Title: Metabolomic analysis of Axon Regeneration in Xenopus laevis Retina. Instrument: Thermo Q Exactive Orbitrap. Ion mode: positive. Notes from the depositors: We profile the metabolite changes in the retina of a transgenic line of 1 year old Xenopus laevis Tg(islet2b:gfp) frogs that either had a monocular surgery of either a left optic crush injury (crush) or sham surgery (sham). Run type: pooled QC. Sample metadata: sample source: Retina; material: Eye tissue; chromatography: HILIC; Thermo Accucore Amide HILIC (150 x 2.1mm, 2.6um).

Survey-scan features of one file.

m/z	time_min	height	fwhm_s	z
428.373	3.66	1.2e5	29	-
240.027	3.66	1.1e5	6	-
389.257	3.66	1.1e5	6	-
566.345	3.66	1.0e5	8	-
399.250	3.66	1.0e5	7	-
398.326	3.66	9.6e4	10	-
610.370	3.66	9.0e4	4	-
219.149	3.68	1.3e6	16	-
480.307	3.68	6.2e5	26	-
126.128	3.68	3.7e5	19	-
608.282	3.68	1.3e5	23	-
400.341	3.68	1.2e5	14	-
171.149	3.69	2.2e5	43	-
184.073	3.71	7.7e5	5	-
526.313	3.71	2.6e5	14	-
502.283	3.71	1.3e5	20	-
152.056	3.73	7.4e5	4	-
244.190	3.73	4.4e5	15	1
452.276	3.73	1.7e5	23	1
481.311	3.73	1.6e5	15	-
650.329	3.73	1.4e5	22	-
569.360	3.73	1.2e5	9	-
572.370	3.73	1.2e5	25	-
550.385	3.73	9.9e4	18	-
101.109	3.73	8.4e4	31	-
71.025	3.75	6.5e5	101	-
547.358	3.75	3.5e5	22	-
142.083	3.75	1.8e5	20	-
556.338	3.75	1.6e5	9	-
143.081	3.75	1.6e5	18	-
124.112	3.75	1.5e5	42	-
554.323	3.75	1.4e5	29	-
703.574	3.76	2.3e5	21	1
184.070	3.78	1.6e5	19	-
836.541	3.78	8.9e4	19	-
223.173	3.78	8.8e4	17	-
522.371	3.78	8.6e4	15	-
568.375	3.80	1.2e5	21	-
81.046	3.80	1.2e5	10	-
546.354	3.82	9.7e5	21	-
84.058	3.82	8.4e5	7	-
482.323	3.82	2.7e5	25	-
454.292	3.82	2.7e5	21	-
77.071	3.82	1.8e5	82	-
84.081	3.83	2.7e5	99	-
568.368	3.83	2.0e5	21	-
578.905	3.83	2.0e5	9	-
88.095	3.83	1.8e5	31	-
564.889	3.83	1.5e5	7	-
460.268	3.83	1.1e5	5	-
590.320	3.85	1.8e5	20	-
139.069	3.85	1.2e5	87	-
566.323	3.85	1.2e5	25	-
508.339	3.87	5.8e5	18	1
492.307	3.87	4.2e5	18	-
544.330	3.87	3.1e5	20	-
546.345	3.87	3.0e5	20	-
506.323	3.87	1.1e5	16	-
494.342	3.87	9.3e4	6	-
83.047	3.87	8.3e4	8	-
518.323	3.89	5.3e5	20	1
548.370	3.89	2.5e5	18	-
144.138	3.89	2.1e5	45	-
510.354	3.89	9.7e4	21	-
101.071	3.90	3.9e5	101	-
100.114	3.90	1.3e5	9	-
194.009	3.90	1.0e5	37	-
524.360	3.92	1.2e6	21	1
524.370	3.92	7.6e5	17	1
468.308	3.92	6.6e5	16	1
568.362	3.92	4.5e5	22	-
516.307	3.92	2.0e5	15	1
343.295	3.92	1.5e5	16	-
572.361	3.92	1.2e5	19	-
362.253	3.92	1.1e5	17	-
989.654	3.92	1.1e5	10	-
466.292	3.92	1.1e5	13	-
550.331	3.92	9.1e4	21	-
606.368	3.92	8.3e4	12	-
193.083	3.94	2.7e5	12	-
143.118	3.94	2.7e5	44	-
251.161	3.94	1.8e5	13	-
153.053	3.94	1.7e5	12	-
493.311	3.94	1.1e5	15	-
584.334	3.94	1.1e5	21	-
490.191	3.94	9.7e4	28	-
84.058	3.96	9.0e5	7	-
97.076	3.97	6.8e5	20	-
114.091	3.97	1.5e5	102	-
169.083	3.97	1.4e5	10	-
130.086	3.97	1.1e5	65	-
197.114	4.01	3.7e5	18	-
315.264	4.01	1.2e5	27	-
108.068	4.01	1.1e5	106	-
157.133	4.01	9.1e4	61	-
166.122	4.01	9.0e4	29	-
314.145	4.01	8.4e4	21	-
269.087	4.02	8.1e5	23	1
99.092	4.02	1.5e5	42	-
345.310	4.02	9.1e4	24	-
97.076	4.04	7.5e5	43	-
414.336	4.04	8.4e4	14	-
296.209	4.06	2.7e5	5	-
322.240	4.06	2.3e5	5	-
122.096	4.08	3.2e5	122	-
85.067	4.09	1.0e5	12	-
391.192	4.09	8.6e4	16	-
246.206	4.11	1.0e6	27	1
208.118	4.11	2.8e5	21	-
182.129	4.11	2.7e5	31	-
170.128	4.11	2.5e5	23	-
572.297	4.11	2.2e5	18	1
159.113	4.11	1.8e5	13	-
317.279	4.11	1.6e5	17	-
127.087	4.11	1.5e5	39	-
103.059	4.11	1.4e5	109	-
112.095	4.11	9.8e4	39	-
184.144	4.11	8.8e4	16	-
105.111	4.11	8.7e4	12	-
206.175	4.13	1.2e5	14	-
615.339	4.13	1.0e5	23	-
141.102	4.15	4.0e5	37	-
124.097	4.15	3.5e5	110	-
83.056	4.15	2.6e5	19	-
151.096	4.15	1.7e5	75	-
193.143	4.15	1.2e5	88	-
224.077	4.15	1.0e5	19	-
172.133	4.15	9.3e4	54	-
108.081	4.15	9.3e4	71	-
132.081	4.15	8.2e4	70	-
295.128	4.16	6.0e5	22	-
168.113	4.16	4.9e5	36	-
250.201	4.16	4.8e5	108	-
199.001	4.16	3.6e5	32	-
96.056	4.16	3.5e5	116	-
168.123	4.16	2.8e5	116	-
158.117	4.16	1.6e5	40	-
213.982	4.16	1.1e5	7	-
172.169	4.16	1.0e5	28	-
178.143	4.16	8.6e4	28	-
808.574	4.16	8.2e4	9	-
85.076	4.18	1.9e5	39	-
87.056	4.18	1.4e5	32	-
81.047	4.18	1.2e5	7	-
204.187	4.18	9.6e4	14	-
85.068	4.20	9.1e4	25	-
197.001	4.23	3.4e5	26	-
115.087	4.23	3.4e5	32	-
626.392	4.23	2.4e5	20	1
322.240	4.23	2.4e5	16	-
210.109	4.23	2.2e5	14	-
200.996	4.23	1.8e5	31	-
160.133	4.23	1.7e5	35	-
298.206	4.23	1.5e5	16	-
153.102	4.23	1.3e5	40	-
202.175	4.23	1.3e5	13	-
195.099	4.23	1.1e5	14	-
296.132	4.25	8.8e4	25	-
210.127	4.25	8.4e4	20	-
240.027	4.25	8.2e4	51	-
485.357	4.27	2.1e5	4	-
232.115	4.29	1.2e5	32	-
83.067	4.29	8.5e4	19	-
222.170	4.30	6.2e5	128	-
278.568	4.30	1.1e5	10	-
205.143	4.30	9.8e4	35	-
335.130	4.30	9.4e4	22	-
117.114	4.32	6.5e5	18	-
296.209	4.32	4.3e5	16	1
580.407	4.32	1.1e5	18	-
254.159	4.34	5.2e5	26	-
278.232	4.34	9.5e4	62	-
246.170	4.36	2.0e5	14	-
111.092	4.39	1.4e6	50	-
129.102	4.39	1.1e6	36	-
100.087	4.39	8.5e5	32	-
168.126	4.39	4.6e5	19	-
170.123	4.39	1.4e5	27	-
83.068	4.39	1.3e5	6	-
210.128	4.39	1.3e5	15	-
154.085	4.39	8.2e4	16	-
212.152	4.39	8.2e4	15	-
86.097	4.41	7.5e5	35	-
131.081	4.41	4.4e5	19	-
146.117	4.41	2.4e5	8	-
224.175	4.41	1.3e5	29	-
201.027	4.41	1.1e5	14	-
254.140	4.41	1.1e5	13	-
477.308	4.41	1.0e5	13	-
236.130	4.41	9.5e4	14	-
171.113	4.41	9.5e4	19	-
123.092	4.41	9.2e4	37	-
138.091	4.41	8.7e4	36	-
150.077	4.41	8.2e4	16	-
206.077	4.43	1.3e6	13	1
192.061	4.43	1.0e5	15	-
292.123	4.43	1.0e5	13	-
151.035	4.43	9.3e4	9	-
224.088	4.44	1.5e5	12	-
238.027	4.44	1.5e5	29	-
